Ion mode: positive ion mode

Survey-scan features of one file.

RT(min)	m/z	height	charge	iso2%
12.01	533.375	7.3e1	-	-
12.01	489.148	2.1e1	-	-
12.01	247.230	2.1e1	-	-
12.02	511.392	6.0e1	-	-
12.02	542.441	4.7e1	-	-
12.02	140.997	2.2e1	-	-
12.03	113.018	2.2e1	-	-
12.03	512.418	6.4e1	1	-
12.03	115.966	2.9e1	-	-
12.03	505.325	2.0e1	-	-
12.04	459.340	4.2e1	-	-
12.04	455.391	3.9e1	-	-
12.04	186.959	2.4e1	-	-
12.04	331.289	2.2e1	-	-
12.04	356.161	1.6e1	-	-
12.05	151.102	2.1e1	-	-
12.06	358.277	6.7e1	-	-
12.07	352.318	6.1e1	-	-
12.07	415.314	5.5e1	-	-
12.07	349.298	4.2e1	-	-
12.08	241.892	2.1e1	-	-
12.08	142.988	1.5e1	-	-
12.09	371.282	4.2e1	-	-
12.10	141.964	6.1e1	-	-
12.11	184.991	3.8e1	-	-
12.11	416.313	2.4e1	-	-
12.12	510.211	1.6e1	-	-
12.14	415.307	7.0e1	-	-
12.14	456.305	4.8e1	-	-
12.14	350.328	3.0e1	-	-
12.14	433.255	2.9e1	-	-
12.14	436.291	5.8e1	1	-
12.15	143.963	3.2e1	-	-
12.15	372.295	2.1e1	-	-
12.16	349.303	7.8e1	-	-
12.16	393.331	4.1e1	-	-
12.16	278.192	2.9e1	-	-
12.16	395.359	1.5e1	-	-
12.17	819.499	7.2e1	-	-
12.17	576.423	4.4e1	-	-
12.17	101.073	2.2e1	-	-
12.18	299.170	4.7e1	-	-
12.18	186.969	3.1e1	-	-
12.18	297.647	1.6e1	-	-
12.18	165.994	1.5e1	-	-
12.19	371.286	7.6e1	1	-
12.19	401.273	6.2e1	-	-
12.19	486.335	5.0e1	-	-
12.19	820.492	3.3e1	-	-
12.19	276.631	2.9e1	-	-
12.19	515.370	1.4e1	-	-
12.19	275.637	2.5e1	-	-
12.20	480.317	5.9e1	1	-
12.21	597.319	7.5e1	-	-
12.21	537.345	2.2e1	-	-
12.22	597.307	7.4e1	-	-
12.22	111.521	3.4e1	-	-
12.22	337.285	3.2e1	-	-
12.22	305.274	2.8e1	-	-
12.23	516.397	2.1e1	-	-
12.23	651.227	1.8e1	-	-
12.23	117.963	1.5e1	-	-
12.24	493.322	4.7e1	-	-
12.24	335.272	4.5e1	-	-
12.24	444.333	4.3e1	-	-
12.24	471.331	2.0e1	-	-
12.24	154.993	1.9e1	-	-
12.24	621.281	1.5e1	-	-
12.24	295.233	1.5e1	-	-
12.24	394.361	3.2e1	-	-
12.24	458.361	2.6e1	-	-
12.24	414.337	1.7e1	-	-
12.24	100.011	1.4e1	-	-
12.25	472.369	4.8e1	-	-
12.25	449.299	3.9e1	-	-
12.25	243.880	1.9e1	-	-
12.26	140.998	2.7e1	-	-
12.26	113.017	2.3e1	-	-
12.27	433.239	5.0e1	-	-
12.27	184.985	3.4e1	-	-
12.29	128.956	2.7e1	-	-
12.30	139.992	6.7e1	-	-
12.30	186.963	2.7e1	-	-
12.30	261.235	2.4e1	-	-
12.33	100.512	5.3e1	-	-
12.35	113.016	2.6e1	-	-
12.35	380.341	1.8e1	-	-
12.36	357.296	1.5e1	-	-
12.37	141.971	6.3e1	-	-
12.37	454.382	2.2e1	-	-
12.37	380.333	2.0e1	-	-
12.39	223.992	1.6e1	-	-
12.40	321.199	2.4e1	-	-
12.40	507.284	1.9e1	-	-
12.40	145.963	1.7e1	-	-
12.41	600.478	2.0e1	-	-
12.42	110.020	3.9e1	-	-
12.42	182.977	2.8e1	-	-
12.43	243.893	2.6e1	-	-
12.45	556.450	2.8e1	-	-
12.45	241.893	1.8e1	-	-
12.46	113.967	5.0e1	-	-
12.46	489.266	2.4e1	-	-
12.46	165.993	1.5e1	-	-
12.53	544.348	1.5e1	-	-
12.54	468.399	2.3e1	-	-
12.55	556.454	3.5e1	-	-
12.56	115.970	2.8e1	-	-
12.56	165.992	1.8e1	-	-
12.57	113.016	2.3e1	-	-
12.57	101.073	2.0e1	-	-
12.57	451.364	1.7e1	-	-
12.58	145.960	1.6e1	-	-
12.59	512.422	5.5e1	1	-
12.59	223.992	1.7e1	-	-
12.60	149.026	4.4e1	-	-
12.60	301.151	1.6e1	-	-
12.60	100.014	1.6e1	-	-
12.61	512.431	5.6e1	-	-
12.64	112.519	3.1e1	-	-
12.65	473.358	6.1e1	-	-
12.66	115.967	3.2e1	-	-
12.66	142.998	1.5e1	-	-
12.67	113.014	2.6e1	-	-
12.67	482.411	1.9e1	-	-
12.68	468.396	5.9e1	-	-
12.68	113.969	3.1e1	-	-
12.68	474.359	2.6e1	-	-
12.68	335.267	1.5e1	-	-
12.68	130.969	1.4e1	-	-
12.68	143.965	3.9e1	-	-
12.68	140.996	3.4e1	-	-
12.68	438.373	1.7e1	-	-
12.68	145.958	1.5e1	-	-
12.69	469.411	1.6e1	-	-
12.70	139.991	7.0e1	-	-
12.71	110.019	3.5e1	-	-
12.71	517.377	2.1e1	-	-
12.71	394.357	1.5e1	-	-
12.72	223.989	1.6e1	-	-
12.73	429.328	6.6e1	-	-
12.73	184.989	4.7e1	-	-
12.74	394.371	1.4e1	-	-
12.75	407.345	4.4e1	-	-
12.75	424.370	4.1e1	-	-
12.75	140.998	4.0e1	-	-
12.75	100.013	2.0e1	-	-
12.76	588.382	4.4e1	1	-
12.76	241.886	2.0e1	-	-
12.76	142.994	1.4e1	-	-
12.78	452.397	3.7e1	-	-
12.78	622.386	3.4e1	-	-
12.78	158.963	3.4e1	-	-
12.78	430.336	2.3e1	-	-
12.79	128.954	1.9e1	-	-
12.80	241.891	2.6e1	-	-
12.80	100.014	2.1e1	-	-
12.81	158.969	4.5e1	-	-
12.82	182.974	3.6e1	-	-
12.82	141.987	3.1e1	-	-
12.82	438.385	2.3e1	-	-
12.82	517.384	1.8e1	-	-
12.83	385.297	5.1e1	-	-
12.83	243.892	2.9e1	-	-
12.84	113.967	3.9e1	-	-
12.85	113.020	2.8e1	-	-
12.85	364.328	1.5e1	-	-
12.85	139.990	7.5e1	-	-
12.85	110.021	3.5e1	-	-
12.87	408.370	4.7e1	-	-
12.87	145.963	1.7e1	-	-
12.89	335.268	5.7e1	-	-
12.89	158.966	4.1e1	-	-
12.90	182.965	2.4e1	-	-
12.90	364.337	2.1e1	-	-
12.91	489.277	5.4e1	-	-
12.91	143.965	4.4e1	-	-
12.91	137.967	1.7e1	-	-
12.91	614.500	1.4e1	-	-
12.92	810.579	3.8e1	-	-
12.93	452.400	1.9e1	-	-
12.94	815.528	1.8e1	-	-
12.95	363.317	4.5e1	-	-
12.95	563.210	3.7e1	-	-
12.96	385.303	5.7e1	-	-
12.96	182.971	2.7e1	-	-
12.96	101.072	2.1e1	-	-
12.96	492.296	2.0e1	-	-
12.96	469.119	1.5e1	-	-
12.96	531.281	6.6e1	-	-
12.96	565.212	5.5e1	1	-
12.96	438.381	1.8e1	-	-
12.97	473.272	6.8e1	-	-
12.97	1017.587	3.2e1	-	-
12.97	562.220	2.3e1	-	-
12.97	341.277	1.9e1	-	-
12.97	269.182	1.5e1	-	-
12.98	491.280	7.8e1	-	-
12.98	546.339	5.1e1	-	-
12.98	604.214	1.9e1	-	-
